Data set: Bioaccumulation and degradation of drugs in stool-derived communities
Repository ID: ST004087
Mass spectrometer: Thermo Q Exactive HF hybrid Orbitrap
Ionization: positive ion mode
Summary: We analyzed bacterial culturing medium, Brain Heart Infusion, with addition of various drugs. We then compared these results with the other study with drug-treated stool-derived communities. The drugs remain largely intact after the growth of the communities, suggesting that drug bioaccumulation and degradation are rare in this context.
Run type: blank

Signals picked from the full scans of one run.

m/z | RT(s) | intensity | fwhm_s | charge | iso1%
196.1550 | 106 | 5.7e4 | 3 | - | -
294.2064 | 106 | 5.3e4 | 4 | - | -
329.9183 | 106 | 3.3e5 | 24 | - | -
182.9943 | 106 | 1.7e5 | 5 | - | -
336.3106 | 106 | 9.9e4 | 5 | - | -
99.0920 | 106 | 7.7e4 | 24 | - | -
182.9992 | 106 | 7.5e4 | 12 | - | -
113.0348 | 106 | 6.9e4 | 7 | - | -
85.0768 | 106 | 4.9e4 | 3 | - | -
279.2068 | 106 | 9.6e4 | 9 | - | -
239.1487 | 106 | 7.7e4 | 5 | - | -
88.1275 | 106 | 6.3e4 | 12 | - | -
438.1271 | 107 | 1.1e5 | 4 | - | -
440.1255 | 107 | 1.0e5 | 4 | - | -
115.0756 | 107 | 9.3e4 | 12 | - | -
132.1298 | 107 | 6.9e4 | 16 | - | -
309.8951 | 107 | 6.4e4 | 5 | - | -
199.1441 | 107 | 6.2e4 | 9 | - | -
214.1483 | 107 | 1.9e5 | 12 | - | -
214.0702 | 107 | 1.2e5 | 6 | - | -
708.5108 | 107 | 5.4e4 | 5 | - | -
214.1015 | 108 | 2.2e5 | 4 | - | -
214.0306 | 108 | 1.6e5 | 8 | - | -
100.0396 | 108 | 7.9e4 | 8 | - | -
505.7495 | 108 | 7.3e4 | 6 | - | -
171.1129 | 108 | 7.3e4 | 10 | - | -
153.1022 | 108 | 6.9e4 | 2 | - | -
104.1073 | 108 | 8.1e5 | 4 | - | -
142.1227 | 108 | 6.1e5 | 27 | - | -
156.1384 | 108 | 5.2e5 | 22 | - | -
214.0774 | 108 | 3.0e5 | 20 | - | -
183.9840 | 108 | 1.7e5 | 2 | - | -
127.0867 | 108 | 1.3e5 | 27 | - | -
77.9993 | 108 | 1.1e5 | 7 | - | -
98.0139 | 108 | 1.0e5 | 14 | - | -
163.0974 | 108 | 9.3e4 | 12 | - | -
184.9897 | 108 | 8.4e4 | 11 | - | -
177.9797 | 108 | 7.5e4 | 2 | - | -
73.0653 | 108 | 7.3e4 | 2 | - | -
131.1180 | 108 | 7.2e4 | 13 | - | -
124.0615 | 108 | 7.0e4 | 11 | - | -
130.0500 | 109 | 3.9e5 | 25 | - | -
115.1232 | 109 | 3.6e5 | 21 | - | -
60.0580 | 109 | 3.3e5 | 7 | - | -
196.1801 | 109 | 1.3e5 | 4 | - | -
214.1087 | 109 | 1.2e5 | 6 | - | -
138.1026 | 109 | 9.9e4 | 18 | - | -
99.5126 | 109 | 7.9e4 | 7 | - | -
88.0971 | 109 | 7.1e4 | 9 | - | -
152.1182 | 109 | 7.1e4 | 3 | - | -
96.9616 | 109 | 6.6e4 | 7 | - | -
107.0495 | 109 | 4.9e4 | 3 | - | -
405.8243 | 109 | 1.7e5 | 16 | - | -
112.1574 | 109 | 1.6e5 | 4 | - | -
114.1607 | 109 | 1.1e5 | 3 | - | -
336.8027 | 109 | 6.9e4 | 8 | - | -
152.0473 | 109 | 6.6e4 | 6 | - | -
256.1756 | 109 | 6.0e4 | 3 | - | -
212.0741 | 109 | 2.7e5 | 49 | - | -
77.0395 | 109 | 1.8e5 | 7 | - | -
82.0656 | 109 | 1.4e5 | 15 | - | -
88.0397 | 109 | 9.6e4 | 62 | - | -
117.0661 | 109 | 7.0e4 | 22 | - | -
110.0715 | 110 | 1.9e5 | 21 | - | -
182.9947 | 110 | 1.5e5 | 4 | - | -
287.9800 | 110 | 1.5e5 | 7 | - | -
139.9986 | 110 | 1.1e5 | 10 | - | -
102.1334 | 110 | 1.1e5 | 8 | - | -
247.0376 | 110 | 1.1e5 | 15 | - | -
101.1076 | 110 | 1.1e5 | 10 | - | -
124.1125 | 110 | 9.7e4 | 5 | - | -
198.1602 | 110 | 8.0e4 | 7 | - | -
132.0657 | 110 | 6.1e4 | 3 | - | -
171.9930 | 110 | 6.0e4 | 10 | - | -
116.0821 | 110 | 5.7e4 | 5 | - | -
309.2271 | 110 | 4.9e4 | 5 | - | -
478.8227 | 110 | 1.3e5 | 24 | - | -
167.0816 | 110 | 9.9e4 | 20 | - | -
200.1921 | 110 | 8.5e4 | 11 | - | -
189.1233 | 110 | 7.7e4 | 13 | - | -
137.0710 | 110 | 7.5e4 | 63 | - | -
174.1278 | 110 | 7.1e4 | 17 | - | -
185.1284 | 110 | 6.9e4 | 15 | - | -
663.4537 | 110 | 6.4e4 | 11 | - | -
213.1597 | 110 | 6.1e4 | 8 | - | -
480.8202 | 110 | 4.6e4 | 6 | - | -
437.7961 | 111 | 1.6e5 | 21 | - | -
182.9756 | 111 | 1.5e5 | 4 | - | -
95.0859 | 111 | 7.9e4 | 7 | - | -
235.1694 | 111 | 6.3e4 | 3 | - | -
221.1536 | 111 | 5.9e4 | 8 | - | -
158.9489 | 111 | 5.7e4 | 4 | - | -
141.0910 | 111 | 5.4e4 | 3 | - | -
198.1488 | 111 | 4.4e4 | 3 | - | -
110.0232 | 111 | 4.3e4 | 3 | - | -
186.1852 | 111 | 6.1e4 | 5 | - | -
275.0438 | 111 | 5.3e4 | 3 | - | -
175.1190 | 111 | 4.6e5 | 26 | - | -
98.0968 | 111 | 2.3e5 | 12 | - | -
183.9847 | 111 | 1.1e5 | 4 | - | -
